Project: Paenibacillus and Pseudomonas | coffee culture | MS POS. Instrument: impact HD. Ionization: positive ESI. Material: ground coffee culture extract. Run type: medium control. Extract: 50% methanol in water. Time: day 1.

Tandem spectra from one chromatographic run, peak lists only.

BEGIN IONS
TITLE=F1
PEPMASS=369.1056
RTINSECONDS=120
178.027 11
177.023 100
163.005 10
149.023 9
145.995 6
144.992 58
116.991 10
END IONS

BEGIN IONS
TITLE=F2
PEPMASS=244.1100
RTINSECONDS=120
244.109 26
230.089 5
229.085 61
215.064 13
214.059 100
186.061 16
177.023 4
163.005 8
144.992 7
142.965 6
135.007 4
124.951 8
END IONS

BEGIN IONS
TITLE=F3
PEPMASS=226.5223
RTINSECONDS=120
224.103 6
208.066 6
207.090 7
184.984 14
181.102 6
180.070 6
178.091 10
170.961 8
170.035 9
168.034 9
164.075 6
164.010 7
163.005 100
160.978 17
160.033 7
144.992 16
142.964 22
136.074 10
136.010 7
135.006 27
124.951 41
121.025 12
116.992 15
107.005 7
95.003 6
88.991 9
86.050 7
86.009 16
END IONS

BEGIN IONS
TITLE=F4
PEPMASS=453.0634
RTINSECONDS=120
451.179 9
450.171 7
429.058 24
411.051 15
393.041 5
365.043 5
349.037 6
333.011 10
323.028 7
291.125 5
273.005 31
254.994 21
236.983 27
218.970 15
202.996 6
200.958 7
196.062 7
195.058 31
188.978 7
184.982 6
177.021 8
176.038 7
164.010 6
163.006 100
144.992 20
135.007 12
124.951 11
95.998 20
END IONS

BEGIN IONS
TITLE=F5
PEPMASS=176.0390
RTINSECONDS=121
176.039 27
174.059 4
148.039 15
147.030 5
146.024 14
134.020 18
133.013 27
126.015 7
120.039 14
109.006 5
108.001 100
88.990 5
80.983 7
END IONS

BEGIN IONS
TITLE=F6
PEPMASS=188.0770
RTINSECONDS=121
188.077 100
173.050 4
172.043 7
160.079 5
158.063 4
146.059 3
145.049 10
144.044 62
131.032 4
130.025 4
125.005 4
107.029 21
95.002 10
94.018 6
92.002 3
END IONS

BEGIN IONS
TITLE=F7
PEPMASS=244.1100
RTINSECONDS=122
244.109 35
242.097 5
230.087 7
229.085 75
215.063 18
214.060 100
200.043 4
186.060 21
177.023 7
174.060 6
163.005 11
160.978 6
149.074 6
144.992 11
142.965 12
135.005 10
124.950 14
123.004 5
122.020 4
116.993 8
108.001 7
88.991 7
83.995 6
END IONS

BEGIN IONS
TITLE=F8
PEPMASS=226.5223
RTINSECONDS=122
202.995 9
199.116 17
185.035 10
184.981 16
184.042 11
180.072 12
178.092 9
170.035 13
166.967 9
164.072 15
164.007 13
163.005 100
160.977 29
152.034 11
144.992 30
142.964 31
137.021 12
136.990 10
136.073 35
135.007 32
124.951 40
116.993 13
114.047 23
114.012 26
110.028 9
88.990 10
86.010 34
67.996 9
END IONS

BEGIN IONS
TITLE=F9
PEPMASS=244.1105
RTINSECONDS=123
244.110 39
230.090 5
229.085 77
228.081 6
215.063 16
214.059 100
200.046 5
187.066 5
186.061 23
177.023 14
173.051 4
163.006 13
160.979 8
158.063 5
150.056 7
149.073 6
144.991 15
142.964 14
135.005 7
124.951 9
123.004 5
120.037 5
116.993 7
108.003 6
98.930 6
88.990 5
86.048 9
83.995 10
END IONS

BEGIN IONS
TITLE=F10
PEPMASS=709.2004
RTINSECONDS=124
707.281 6
706.339 7
518.140 5
517.133 15
356.097 5
353.093 5
344.072 5
343.067 25
341.052 7
326.058 18
325.056 69
302.055 5
301.054 22
297.057 8
295.046 7
284.045 20
283.040 100
255.044 34
233.019 21
217.042 17
195.060 31
177.022 11
164.009 8
163.005 91
157.015 6
147.010 5
139.001 6
136.987 13
END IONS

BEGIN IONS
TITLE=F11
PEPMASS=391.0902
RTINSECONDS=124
389.174 5
389.135 6
273.006 7
199.007 6
197.096 5
196.063 8
195.059 100
181.065 4
178.028 6
177.023 19
176.041 7
166.021 4
163.005 17
148.988 7
144.992 14
138.027 13
98.931 6
END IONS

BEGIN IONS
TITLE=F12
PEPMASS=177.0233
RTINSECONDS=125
175.056 5
149.046 9
149.025 8
148.039 19
147.032 9
146.022 16
144.991 10
135.025 5
134.022 55
133.998 8
133.044 6
133.013 28
132.041 10
126.015 8
121.043 6
120.040 48
116.991 11
111.012 8
109.004 10
108.001 100
107.029 10
106.021 5
105.997 7
98.930 8
88.991 26
80.984 10
80.000 7
77.996 6
END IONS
